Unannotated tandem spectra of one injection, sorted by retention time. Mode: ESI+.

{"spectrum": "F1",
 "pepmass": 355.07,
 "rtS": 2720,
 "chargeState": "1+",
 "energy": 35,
 "m_z": [267.03,269.04,284.95,336.31,337.09,339.13],
 "RelativeIntensity": [999,14,135,23,40,39]}

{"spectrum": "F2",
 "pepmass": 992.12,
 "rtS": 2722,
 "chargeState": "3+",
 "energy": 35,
 "m_z": [582.37,780.39,781.03,795.59,849.89,866.49,897.58,898.38,906.47,907.18,974.51,975.35,1055.23,1090.78,1163.67,1164.74,1276.60,1306.72,1415.73,1416.68,1559.80,1811.92],
 "RelativeIntensity": [196,301,603,171,153,199,183,160,506,427,191,228,161,119,999,363,136,152,362,346,225,117]}

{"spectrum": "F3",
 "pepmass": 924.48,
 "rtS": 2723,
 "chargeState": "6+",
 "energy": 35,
 "m_z": [714.83,758.37,780.14,781.00,854.36,899.76,900.53,906.28,907.17,963.57,964.44,968.60,1125.18,1132.83,1138.85,1170.67,1175.41,1192.80,1197.09,1215.00,1291.49,1389.82],
 "RelativeIntensity": [444,541,545,352,359,328,303,428,489,374,655,869,651,351,999,391,440,420,835,298,356,383]}

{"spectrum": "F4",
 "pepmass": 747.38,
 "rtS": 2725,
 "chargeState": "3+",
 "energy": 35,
 "m_z": [581.42,671.29,679.73,685.48,708.32,710.89,712.44,713.13,718.83,720.44,726.17,728.59,729.34,735.42,769.18,824.29,833.16,906.75,962.27,970.41,971.27,1027.67],
 "RelativeIntensity": [131,55,121,948,70,72,102,68,72,57,137,183,258,138,160,121,370,999,166,94,553,189]}

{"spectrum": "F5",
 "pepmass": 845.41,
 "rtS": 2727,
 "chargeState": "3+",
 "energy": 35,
 "m_z": [413.39,582.92,764.37,770.23,785.46,809.75,819.10,823.89,824.51,826.70,833.95,898.50,965.93,1030.14,1030.78,1065.57,1066.36,1140.62,1145.98,1146.70,1194.95,1253.71],
 "RelativeIntensity": [125,129,160,131,166,121,177,110,999,148,221,126,285,107,155,407,319,217,294,113,149,124]}

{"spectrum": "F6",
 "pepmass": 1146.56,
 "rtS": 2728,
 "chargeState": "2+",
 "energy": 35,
 "m_z": [495.29,594.34,693.41,808.48,907.50,1006.58,1107.62,1128.98,1267.67,1268.67,1367.47,1414.70,1466.53,1484.81,1501.74,1502.91,1588.77,1589.89,1779.76,1780.81,1788.93,1797.72],
 "RelativeIntensity": [352,225,170,571,484,174,211,181,521,175,137,387,150,130,467,127,999,360,184,141,190,251]}

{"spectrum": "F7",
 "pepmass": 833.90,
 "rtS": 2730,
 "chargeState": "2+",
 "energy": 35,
 "m_z": [361.96,409.27,538.39,701.37,706.26,726.94,801.04,814.40,815.12,815.97,853.53,961.54,966.48,1128.95,1129.56,1135.73,1192.16,1192.78,1258.61,1305.70,1421.60,1492.76],
 "RelativeIntensity": [106,269,673,999,340,661,259,378,264,115,123,596,750,106,535,239,146,979,430,215,315,303]}

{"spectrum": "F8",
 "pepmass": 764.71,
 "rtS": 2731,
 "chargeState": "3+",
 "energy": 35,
 "m_z": [495.44,594.45,675.31,684.43,693.41,704.49,728.67,733.67,742.88,746.12,746.96,795.05,808.40,826.76,850.05,899.53,907.60,908.67,1030.29,1031.32,1064.66,1073.70],
 "RelativeIntensity": [478,276,187,482,533,854,571,192,563,200,492,300,537,183,363,503,999,218,739,213,297,439]}

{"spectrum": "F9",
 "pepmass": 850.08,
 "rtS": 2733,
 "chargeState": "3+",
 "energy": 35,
 "m_z": [413.31,526.30,772.43,799.53,801.54,809.64,814.00,814.97,818.56,820.53,823.22,829.15,831.54,832.55,838.57,972.80,1065.86,1072.91,1140.73,1152.63,1153.36,1201.65],
 "RelativeIntensity": [86,89,89,95,143,87,231,158,180,101,96,999,143,148,181,90,287,186,113,143,183,132]}

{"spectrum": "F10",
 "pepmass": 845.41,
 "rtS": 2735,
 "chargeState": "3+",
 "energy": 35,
 "m_z": [413.25,582.77,627.52,785.44,818.68,824.49,827.18,834.04,875.69,898.57,908.07,965.80,1030.15,1030.75,1065.69,1066.43,1140.70,1145.85,1146.76,1194.38,1195.12,1253.76],
 "RelativeIntensity": [94,150,91,173,245,999,107,200,104,151,89,259,103,158,343,269,212,295,124,92,132,134]}

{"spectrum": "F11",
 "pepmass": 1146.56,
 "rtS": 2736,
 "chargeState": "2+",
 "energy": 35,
 "m_z": [495.25,594.37,693.52,808.44,907.50,908.62,1107.78,1128.70,1267.73,1268.73,1414.66,1501.77,1502.78,1588.77,1589.81,1599.69,1698.83,1779.78,1780.86,1788.78,1797.77,1798.74],
 "RelativeIntensity": [340,270,195,619,497,146,291,196,549,179,390,395,150,999,325,153,153,184,155,145,253,161]}

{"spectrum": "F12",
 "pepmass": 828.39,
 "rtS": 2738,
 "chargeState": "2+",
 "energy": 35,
 "m_z": [409.27,538.46,552.39,701.43,715.41,721.23,809.60,810.27,814.53,939.44,955.47,961.54,1118.50,1124.87,1179.63,1181.05,1181.69,1246.85,1247.73,1294.63,1410.58,1481.77],
 "RelativeIntensity": [290,348,89,609,118,999,108,114,120,83,473,220,330,95,83,179,515,98,256,255,176,169]}

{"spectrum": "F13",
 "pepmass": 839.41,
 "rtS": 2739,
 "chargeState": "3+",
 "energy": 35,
 "m_z": [573.55,574.39,632.39,785.40,798.74,807.77,809.76,810.52,865.35,866.37,867.20,898.55,978.35,1047.48,1048.48,1065.58,1121.17,1140.62,1164.52,1185.91,1253.64,1263.63],
 "RelativeIntensity": [820,454,562,934,527,659,433,556,545,539,543,688,476,999,470,414,545,912,842,711,550,521]}

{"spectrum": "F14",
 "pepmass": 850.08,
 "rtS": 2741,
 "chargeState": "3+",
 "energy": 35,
 "m_z": [769.02,799.54,809.42,815.24,818.53,829.20,831.60,832.62,833.78,837.80,838.72,972.70,984.33,1019.80,1020.57,1037.29,1065.64,1072.91,1076.40,1132.98,1153.20,1154.51],
 "RelativeIntensity": [170,261,241,250,310,999,173,221,174,201,292,185,449,629,182,163,189,408,258,179,221,245]}

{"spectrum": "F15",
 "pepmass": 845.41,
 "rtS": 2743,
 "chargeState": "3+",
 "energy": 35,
 "m_z": [526.44,582.93,764.39,770.33,785.53,796.59,818.46,819.17,824.44,827.27,834.04,898.49,965.60,966.25,1030.05,1030.79,1065.49,1066.31,1140.64,1146.14,1194.88,1253.73],
 "RelativeIntensity": [109,149,132,138,199,118,115,148,999,130,242,158,157,163,122,177,311,339,231,457,117,116]}

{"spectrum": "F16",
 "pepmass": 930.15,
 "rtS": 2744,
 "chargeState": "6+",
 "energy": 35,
 "m_z": [758.50,854.23,858.57,896.52,903.52,907.07,911.57,912.78,918.45,943.33,960.84,1037.53,1110.72,1133.64,1138.27,1144.40,1161.86,1183.75,1200.87,1205.00,1205.62,1296.95],
 "RelativeIntensity": [999,354,842,309,736,824,407,277,299,281,843,235,301,519,451,409,359,632,626,573,850,387]}

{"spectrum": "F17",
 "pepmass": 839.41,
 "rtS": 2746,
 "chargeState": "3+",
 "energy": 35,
 "m_z": [524.39,573.66,632.55,782.13,785.53,799.17,807.43,808.16,809.89,821.26,865.20,866.69,898.60,1047.39,1121.23,1140.62,1141.66,1164.47,1185.91,1253.71,1263.56,1264.49],
 "RelativeIntensity": [584,745,325,815,525,649,999,588,527,390,364,560,387,918,537,836,478,590,528,425,370,317]}

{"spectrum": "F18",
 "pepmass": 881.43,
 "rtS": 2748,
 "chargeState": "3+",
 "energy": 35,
 "m_z": [510.26,581.35,592.37,656.46,712.16,720.51,728.48,799.41,820.31,858.57,913.90,922.71,958.20,1031.74,1058.50,1067.28,1123.82,1180.03,1180.72,1203.57,1229.56,1230.19],
 "RelativeIntensity": [66,110,101,65,71,143,58,80,97,136,97,206,332,872,66,999,630,266,240,87,134,150]}

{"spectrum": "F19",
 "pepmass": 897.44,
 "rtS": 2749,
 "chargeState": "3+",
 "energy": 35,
 "m_z": [413.26,526.37,604.43,611.18,660.94,785.53,870.55,875.71,876.36,876.96,879.30,880.29,953.89,1140.62,1141.80,1192.22,1208.15,1208.84,1253.75,1254.72,1338.58,1352.74],
 "RelativeIntensity": [162,175,118,175,188,229,154,198,999,487,124,189,131,422,238,113,150,384,216,141,143,110]}

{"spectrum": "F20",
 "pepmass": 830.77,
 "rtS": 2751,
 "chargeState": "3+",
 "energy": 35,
 "m_z": [397.14,468.25,510.34,516.47,571.65,580.48,581.35,635.82,644.54,701.13,728.37,769.70,782.63,799.45,846.69,882.21,955.74,991.27,1047.86,1104.40,1153.90,1203.63],
 "RelativeIntensity": [58,41,60,77,33,41,88,107,124,58,62,116,102,81,39,309,797,999,685,539,346,81]}

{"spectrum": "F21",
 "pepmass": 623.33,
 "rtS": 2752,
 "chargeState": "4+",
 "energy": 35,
 "m_z": [510.29,559.00,564.63,578.23,588.54,595.24,602.40,604.63,605.30,606.16,635.30,644.43,661.25,698.90,701.03,728.52,736.20,769.77,782.51,837.94,846.55,881.91],
 "RelativeIntensity": [326,222,309,280,647,311,303,247,473,630,222,484,447,452,817,259,446,837,999,311,722,196]}

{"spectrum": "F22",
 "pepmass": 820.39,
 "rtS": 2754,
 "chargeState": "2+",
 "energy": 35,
 "m_z": [362.01,409.26,538.35,640.03,679.26,701.42,702.35,713.63,939.47,940.60,961.55,1102.48,1103.52,1108.60,1165.62,1166.66,1231.49,1278.59,1279.68,1394.61,1465.45,1466.72],
 "RelativeIntensity": [88,235,432,125,115,585,112,999,362,88,221,253,111,163,799,332,241,202,98,140,143,109]}

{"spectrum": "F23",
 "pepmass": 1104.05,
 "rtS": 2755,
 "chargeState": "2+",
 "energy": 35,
 "m_z": [807.54,871.51,872.56,920.45,955.76,991.32,1014.54,1031.48,1032.60,1048.51,1086.84,1142.57,1159.67,1176.66,1270.63,1271.62,1287.62,1336.64,1400.69,1401.79,1563.77,1564.70],
 "RelativeIntensity": [230,833,252,252,257,269,232,999,235,175,231,496,223,223,540,245,283,309,582,278,441,241]}

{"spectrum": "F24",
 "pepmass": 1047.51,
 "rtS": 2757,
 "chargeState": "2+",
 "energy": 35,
 "m_z": [694.38,807.39,871.50,872.54,935.52,955.81,1014.55,1030.38,1031.57,1032.55,1141.74,1142.64,1159.51,1223.59,1269.48,1270.60,1271.59,1287.62,1400.65,1401.69,1563.79,1564.80],
 "RelativeIntensity": [192,228,999,238,217,327,208,164,957,259,210,395,231,327,165,548,278,244,464,278,369,214]}

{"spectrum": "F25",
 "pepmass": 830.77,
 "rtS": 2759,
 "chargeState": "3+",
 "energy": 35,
 "m_z": [397.08,510.37,516.53,581.33,636.12,644.54,700.81,728.37,769.70,782.62,799.47,881.88,882.58,955.77,991.27,1047.55,1048.17,1104.07,1104.68,1153.54,1154.21,1203.47],
 "RelativeIntensity": [59,74,75,90,72,120,43,65,86,111,111,194,115,752,999,358,321,298,271,152,207,84]}

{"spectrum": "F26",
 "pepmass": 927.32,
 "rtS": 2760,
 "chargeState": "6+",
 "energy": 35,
 "m_z": [758.50,780.20,858.62,882.25,900.38,903.69,904.34,911.01,957.60,968.84,972.85,1000.98,1008.66,1009.33,1110.68,1130.05,1138.53,1144.42,1158.00,1179.62,1196.79,1201.37],
 "RelativeIntensity": [361,431,355,307,416,340,282,208,265,255,348,199,198,194,291,209,346,344,352,378,288,999]}

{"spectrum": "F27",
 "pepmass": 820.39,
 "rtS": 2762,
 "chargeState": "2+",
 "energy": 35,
 "m_z": [317.11,362.03,409.28,475.22,538.39,639.87,679.47,701.43,713.47,788.44,801.55,921.45,939.38,961.54,1101.88,1102.65,1108.57,1165.60,1231.50,1278.70,1394.63,1465.57],
 "RelativeIntensity": [63,89,227,77,354,99,98,645,810,96,46,64,371,267,50,272,185,999,283,262,177,242]}

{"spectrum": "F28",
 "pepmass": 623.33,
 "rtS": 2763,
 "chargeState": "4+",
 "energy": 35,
 "m_z": [510.10,522.14,564.69,581.51,588.59,605.12,606.15,636.00,637.56,644.54,661.23,698.80,700.97,728.35,736.54,769.50,782.56,837.86,846.64,955.75,991.04,1047.60],
 "RelativeIntensity": [351,187,185,219,365,627,199,240,257,558,549,537,661,259,438,999,840,188,491,257,205,210]}

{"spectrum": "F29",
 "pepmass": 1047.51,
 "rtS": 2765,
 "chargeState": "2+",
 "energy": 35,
 "m_z": [807.25,838.44,871.54,872.60,873.48,935.54,955.86,1013.50,1014.51,1029.85,1030.90,1031.70,1032.60,1141.53,1142.54,1223.52,1270.70,1271.75,1400.75,1401.81,1563.82,1564.90],
 "RelativeIntensity": [274,198,999,253,237,346,346,238,449,297,330,789,272,261,591,332,637,312,602,341,366,257]}

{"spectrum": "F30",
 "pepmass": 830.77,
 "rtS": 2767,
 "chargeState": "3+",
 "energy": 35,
 "m_z": [397.13,510.24,516.32,581.39,635.70,644.48,701.20,728.41,769.64,782.61,799.47,882.20,955.49,956.13,991.06,991.77,1047.49,1048.13,1104.03,1104.68,1153.90,1203.60],
 "RelativeIntensity": [103,142,107,152,133,210,90,92,176,233,367,516,892,485,999,735,733,603,556,541,595,142]}

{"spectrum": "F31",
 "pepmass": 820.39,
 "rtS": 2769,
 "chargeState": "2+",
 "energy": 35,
 "m_z": [362.06,409.33,475.29,538.42,639.79,661.51,679.25,701.31,713.41,788.56,802.30,921.42,939.46,961.62,1084.49,1102.55,1108.53,1165.56,1231.46,1278.69,1394.61,1465.60],
 "RelativeIntensity": [97,259,93,456,103,54,119,632,948,84,72,87,438,235,92,395,230,999,308,326,235,194]}

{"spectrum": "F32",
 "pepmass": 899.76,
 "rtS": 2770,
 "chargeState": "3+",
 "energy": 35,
 "m_z": [320.24,638.76,753.37,785.36,851.18,867.42,879.21,881.40,882.51,965.76,1030.15,1030.78,1065.54,1066.22,1087.31,1141.25,1144.18,1189.59,1190.20,1196.92,1198.02,1352.82],
 "RelativeIntensity": [127,45,57,50,62,147,75,91,58,64,146,146,75,58,52,57,46,655,999,67,202,62]}

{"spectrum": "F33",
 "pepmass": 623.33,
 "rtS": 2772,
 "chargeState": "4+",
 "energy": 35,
 "m_z": [397.16,510.20,580.41,581.50,588.30,604.99,605.79,606.40,635.87,644.35,661.14,661.74,698.88,701.19,736.72,769.62,782.28,783.10,846.45,882.27,927.36,991.00],
 "RelativeIntensity": [190,194,161,224,412,561,189,190,180,270,432,135,542,855,568,999,370,333,260,238,146,184]}

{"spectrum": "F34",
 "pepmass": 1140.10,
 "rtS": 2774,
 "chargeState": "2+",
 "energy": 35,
 "m_z": [526.32,710.89,728.29,785.46,848.43,865.59,966.50,977.71,994.61,1012.53,1027.65,1066.56,1083.38,1109.16,1109.78,1122.29,1123.51,1126.80,1194.54,1392.39,1507.54,1639.01],
 "RelativeIntensity": [84,83,118,120,87,376,106,198,811,156,133,124,86,136,137,409,999,90,151,164,114,87]}

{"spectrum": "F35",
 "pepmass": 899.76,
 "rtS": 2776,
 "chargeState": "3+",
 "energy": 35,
 "m_z": [320.25,557.36,639.36,768.43,867.39,868.26,877.95,879.18,881.26,882.26,965.84,1030.32,1065.85,1087.66,1140.65,1141.64,1180.88,1189.66,1190.26,1196.99,1198.08,1352.86],
 "RelativeIntensity": [190,45,52,56,105,45,52,49,55,43,96,353,145,38,43,43,72,999,995,76,101,43]}

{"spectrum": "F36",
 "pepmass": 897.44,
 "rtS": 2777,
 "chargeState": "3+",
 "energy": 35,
 "m_z": [413.31,526.34,611.39,661.17,719.41,785.48,786.37,861.62,866.95,869.88,875.92,876.68,879.04,880.06,1140.51,1141.74,1142.82,1207.39,1208.46,1253.67,1273.01,1338.68],
 "RelativeIntensity": [175,163,135,204,156,280,128,139,129,145,761,999,177,133,374,141,127,170,360,260,185,118]}

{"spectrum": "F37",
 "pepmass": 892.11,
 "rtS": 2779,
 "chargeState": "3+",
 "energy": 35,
 "m_z": [603.50,652.75,653.59,662.01,711.70,712.50,785.61,860.31,861.63,874.50,1023.58,1123.41,1140.52,1141.61,1200.21,1200.93,1201.81,1205.74,1253.81,1254.80,1265.35,1322.61],
 "RelativeIntensity": [535,560,528,372,571,409,594,430,362,386,325,497,999,950,343,749,374,347,614,411,851,448]}

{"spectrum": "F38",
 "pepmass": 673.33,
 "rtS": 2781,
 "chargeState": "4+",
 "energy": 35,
 "m_z": [520.42,567.80,570.86,576.60,599.88,611.33,619.58,620.34,627.21,632.02,654.93,656.00,660.92,663.69,719.27,726.44,769.97,770.65,775.89,826.60,898.96,956.82],
 "RelativeIntensity": [240,121,257,520,145,122,94,129,241,90,403,131,215,99,161,289,999,201,191,378,95,150]}

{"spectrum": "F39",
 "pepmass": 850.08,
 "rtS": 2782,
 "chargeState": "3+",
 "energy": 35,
 "m_z": [743.17,786.59,799.60,801.56,809.31,810.11,813.98,814.99,818.69,820.73,823.42,826.20,829.14,831.36,832.28,833.29,973.02,1065.59,1072.57,1073.46,1152.80,1153.58],
 "RelativeIntensity": [137,137,170,128,269,711,283,152,553,659,137,135,999,149,351,204,238,166,235,214,396,205]}

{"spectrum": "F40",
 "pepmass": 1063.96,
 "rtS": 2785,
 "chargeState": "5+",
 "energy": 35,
 "m_z": [515.22,602.26,991.05,1007.93,1014.98,1026.86,1028.74,1030.39,1033.88,1037.67,1046.37,1129.49,1157.71,1158.51,1179.37,1183.68,1196.55,1201.27,1229.78,1259.37,1264.13,1268.41],
 "RelativeIntensity": [91,43,55,67,59,109,63,42,380,116,100,101,496,70,777,65,199,999,59,173,66,79]}

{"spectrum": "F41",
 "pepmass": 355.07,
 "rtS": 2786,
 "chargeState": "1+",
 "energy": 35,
 "m_z": [266.99,269.03,284.42,285.03,308.87,336.90,339.08],
 "RelativeIntensity": [999,23,18,127,12,54,34]}

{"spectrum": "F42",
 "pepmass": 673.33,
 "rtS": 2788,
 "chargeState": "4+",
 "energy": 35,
 "m_z": [381.22,520.27,520.96,567.81,570.81,571.44,576.90,620.58,627.48,654.90,661.02,719.42,726.63,770.19,771.17,775.84,817.73,826.27,826.89,899.24,907.89,965.84],
 "RelativeIntensity": [82,259,54,104,106,62,663,200,168,171,170,150,277,999,61,78,69,91,253,63,60,138]}

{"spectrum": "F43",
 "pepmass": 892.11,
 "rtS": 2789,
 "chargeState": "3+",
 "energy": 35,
 "m_z": [603.44,653.07,711.56,767.99,785.44,847.93,874.03,880.60,973.90,1047.71,1082.88,1083.51,1123.85,1139.81,1140.73,1141.74,1200.50,1201.35,1253.78,1254.63,1265.20,1322.69],
 "RelativeIntensity": [354,855,660,352,975,377,355,384,367,754,542,483,377,784,968,999,835,343,406,329,476,743]}

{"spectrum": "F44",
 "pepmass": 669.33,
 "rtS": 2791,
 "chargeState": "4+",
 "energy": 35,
 "m_z": [512.23,513.09,555.07,568.01,568.98,571.15,612.40,616.33,625.41,627.64,651.06,652.60,653.40,660.39,711.63,726.36,727.05,770.18,826.47,827.22,908.40,965.90],
 "RelativeIntensity": [100,103,82,100,658,186,168,74,80,229,153,340,79,72,134,218,116,999,162,122,90,131]}

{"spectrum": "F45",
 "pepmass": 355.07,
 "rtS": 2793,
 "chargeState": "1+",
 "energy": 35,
 "m_z": [267.05,269.10,284.82,336.24,337.07,338.41,339.10],
 "RelativeIntensity": [999,15,150,11,34,13,34]}

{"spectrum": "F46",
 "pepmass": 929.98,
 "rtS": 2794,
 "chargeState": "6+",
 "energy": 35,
 "m_z": [758.43,854.28,858.46,882.35,899.83,903.57,907.03,908.02,911.00,943.43,960.65,998.61,1110.92,1133.39,1138.16,1138.90,1144.31,1161.70,1182.07,1183.55,1200.92,1205.33],
 "RelativeIntensity": [819,335,751,239,225,691,634,198,226,218,481,474,231,422,413,383,493,591,263,469,438,999]}

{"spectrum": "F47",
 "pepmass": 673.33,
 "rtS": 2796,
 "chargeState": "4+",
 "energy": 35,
 "m_z": [381.21,520.24,520.95,545.15,570.90,576.79,611.44,620.23,627.46,644.27,655.18,656.34,661.11,719.48,726.67,761.52,770.16,775.97,826.52,827.20,876.52,965.74],
 "RelativeIntensity": [68,242,74,59,184,770,90,175,275,79,155,68,141,91,289,53,999,76,296,97,71,130]}

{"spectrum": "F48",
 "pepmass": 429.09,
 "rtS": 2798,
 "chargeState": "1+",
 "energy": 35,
 "m_z": [318.86,325.10,335.09,340.92,356.73,357.85,358.74,384.96,410.05,411.07,412.24,429.14],
 "RelativeIntensity": [50,10,11,999,12,38,92,17,39,94,10,11]}

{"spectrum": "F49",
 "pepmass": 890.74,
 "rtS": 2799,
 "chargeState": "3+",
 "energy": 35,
 "m_z": [413.28,526.50,569.19,652.66,653.35,711.64,785.44,786.52,860.37,874.42,1026.71,1140.72,1141.78,1200.57,1201.45,1205.71,1253.60,1254.68,1255.72,1265.04,1266.00,1421.73],
 "RelativeIntensity": [590,571,508,857,443,578,786,379,610,402,488,985,519,999,730,482,634,416,379,867,429,384]}

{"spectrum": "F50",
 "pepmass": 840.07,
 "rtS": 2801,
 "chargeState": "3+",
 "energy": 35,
 "m_z": [413.25,574.72,764.37,785.46,796.80,811.23,867.46,898.57,908.33,965.85,1030.12,1030.83,1049.56,1065.60,1066.30,1140.68,1145.59,1146.35,1148.45,1194.18,1194.88,1253.69],
 "RelativeIntensity": [136,142,277,268,999,206,124,192,141,147,209,189,148,145,240,279,222,334,125,210,349,158]}

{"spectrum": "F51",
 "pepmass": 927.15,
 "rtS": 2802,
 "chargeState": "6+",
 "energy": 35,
 "m_z": [758.51,779.93,854.11,858.63,882.36,900.30,903.82,911.31,957.75,968.55,1001.18,1110.73,1129.54,1138.19,1138.87,1144.66,1158.22,1179.45,1196.85,1200.90,1201.56,1296.88],
 "RelativeIntensity": [437,422,362,444,371,386,675,351,356,428,289,391,331,403,306,466,318,316,382,325,999,371]}

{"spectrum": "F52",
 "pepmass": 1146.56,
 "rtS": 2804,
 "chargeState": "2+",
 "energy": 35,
 "m_z": [495.31,594.53,808.46,809.43,907.49,1006.55,1107.60,1128.62,1129.47,1267.65,1367.39,1414.65,1501.85,1502.81,1588.77,1589.89,1698.84,1779.71,1788.80,1789.73,1797.79,1798.87],
 "RelativeIntensity": [330,335,540,160,610,213,253,283,196,600,203,394,387,180,999,341,193,186,160,166,233,174]}

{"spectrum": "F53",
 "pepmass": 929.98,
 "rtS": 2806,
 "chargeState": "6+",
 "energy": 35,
 "m_z": [758.52,759.69,858.51,896.57,903.60,906.58,907.36,911.11,912.26,913.35,960.64,968.36,998.73,1037.42,1110.71,1133.60,1138.65,1144.38,1183.66,1201.04,1205.02,1205.64],
 "RelativeIntensity": [874,276,639,276,416,366,971,286,324,323,800,287,440,304,674,999,676,779,324,420,381,904]}

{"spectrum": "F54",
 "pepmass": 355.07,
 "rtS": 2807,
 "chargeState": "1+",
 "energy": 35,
 "m_z": [267.03,269.15,284.22,284.87,327.09,336.34,337.07,338.96],
 "RelativeIntensity": [999,10,13,126,11,24,41,51]}

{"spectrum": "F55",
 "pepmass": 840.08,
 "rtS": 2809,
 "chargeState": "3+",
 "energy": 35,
 "m_z": [413.20,526.37,764.29,770.23,785.43,796.79,811.45,867.53,868.20,898.48,1030.08,1030.80,1049.35,1065.59,1066.33,1140.68,1141.66,1145.92,1166.52,1194.47,1195.33,1253.67],
 "RelativeIntensity": [105,103,229,96,240,999,103,115,98,177,108,189,140,166,234,247,99,362,127,379,113,120]}

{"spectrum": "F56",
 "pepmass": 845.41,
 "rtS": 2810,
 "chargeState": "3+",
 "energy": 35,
 "m_z": [413.25,526.34,769.22,785.48,799.47,800.96,801.78,810.12,819.14,824.48,834.28,898.49,965.85,1030.33,1065.82,1066.75,1140.73,1145.48,1146.22,1153.34,1201.94,1253.71],
 "RelativeIntensity": [194,179,216,297,179,322,718,554,159,999,175,240,376,289,628,185,273,177,259,304,269,163]}

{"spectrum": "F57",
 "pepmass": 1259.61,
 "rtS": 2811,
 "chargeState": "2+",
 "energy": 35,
 "m_z": [573.19,849.30,1107.64,1137.27,1140.62,1141.65,1145.76,1148.42,1235.97,1236.79,1242.07,1352.74,1353.66,1451.67,1452.79,1521.85,1538.78,1539.82,1651.94,1815.12,1816.01,1929.92],
 "RelativeIntensity": [214,213,317,161,411,220,238,197,144,146,167,999,326,306,181,156,609,332,252,307,158,179]}

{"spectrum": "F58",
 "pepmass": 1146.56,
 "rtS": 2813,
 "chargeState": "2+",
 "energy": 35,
 "m_z": [495.24,594.35,693.51,808.49,907.56,908.56,1006.74,1107.58,1128.51,1129.38,1267.69,1268.64,1414.65,1466.64,1501.75,1502.89,1588.74,1589.68,1779.83,1780.69,1788.87,1797.76],
 "RelativeIntensity": [454,239,206,654,590,155,256,305,234,348,470,288,447,186,577,290,999,285,175,184,263,241]}

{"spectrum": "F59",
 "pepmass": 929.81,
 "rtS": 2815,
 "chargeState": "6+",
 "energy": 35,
 "m_z": [758.49,858.57,900.14,903.51,906.89,911.23,912.39,943.28,957.03,960.72,968.43,998.51,1033.60,1110.83,1133.52,1138.11,1144.11,1161.77,1179.13,1182.17,1200.80,1205.35],
 "RelativeIntensity": [776,645,312,463,847,512,332,357,331,559,326,349,278,259,521,344,458,333,302,481,603,999]}

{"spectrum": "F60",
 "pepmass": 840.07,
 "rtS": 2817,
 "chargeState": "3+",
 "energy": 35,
 "m_z": [413.28,575.07,764.41,785.50,796.83,811.19,867.30,898.54,908.52,1030.05,1030.80,1049.35,1065.60,1066.38,1140.63,1141.72,1145.59,1146.29,1166.61,1194.12,1194.91,1253.69],
 "RelativeIntensity": [127,122,271,238,999,191,123,196,123,156,225,159,201,211,267,130,176,308,141,199,366,182]}

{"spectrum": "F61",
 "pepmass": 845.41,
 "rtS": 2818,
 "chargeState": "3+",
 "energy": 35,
 "m_z": [582.75,764.50,785.47,796.79,801.32,802.10,809.83,810.62,818.48,824.44,834.05,898.43,965.88,1030.29,1065.54,1066.30,1140.59,1141.81,1145.73,1146.50,1152.93,1253.70],
 "RelativeIntensity": [153,163,214,182,216,183,789,205,200,999,249,208,296,288,353,466,245,165,294,228,140,149]}

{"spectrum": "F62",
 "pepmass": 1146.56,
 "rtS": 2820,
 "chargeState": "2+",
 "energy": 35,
 "m_z": [495.28,594.41,693.43,808.43,907.51,908.54,1107.69,1128.75,1129.70,1267.60,1268.65,1414.64,1484.62,1501.66,1502.72,1588.76,1589.84,1698.77,1701.93,1788.75,1797.79,1798.85],
 "RelativeIntensity": [584,242,264,605,608,172,268,463,173,674,200,338,234,442,261,999,586,205,198,178,174,207]}

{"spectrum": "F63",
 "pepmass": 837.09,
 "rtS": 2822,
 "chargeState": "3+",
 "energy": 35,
 "m_z": [397.25,510.14,581.30,710.50,728.51,776.15,799.38,800.56,816.76,818.84,827.78,891.75,964.98,965.64,999.46,1000.79,1056.09,1057.40,1112.62,1113.85,1162.19,1163.29],
 "RelativeIntensity": [75,103,121,81,97,139,101,94,93,113,87,320,526,352,182,999,90,890,116,689,76,295]}

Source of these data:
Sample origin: Homo sapiens
Instrument: Thermo LTQ XL
Study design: In-gel proteomic characterization of pooled exercise-induced sweat to deepen coverage of the sweat protein content. Pooled sweat was separated on two SDS-PAGE gels with different loading (peptide-based vs protein-based), and gel slices were analysed.
This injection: material: sweat; method: gel loaded with 2ug_Protein; fraction: gel slice C; treatment: exercise on treadmill
Title: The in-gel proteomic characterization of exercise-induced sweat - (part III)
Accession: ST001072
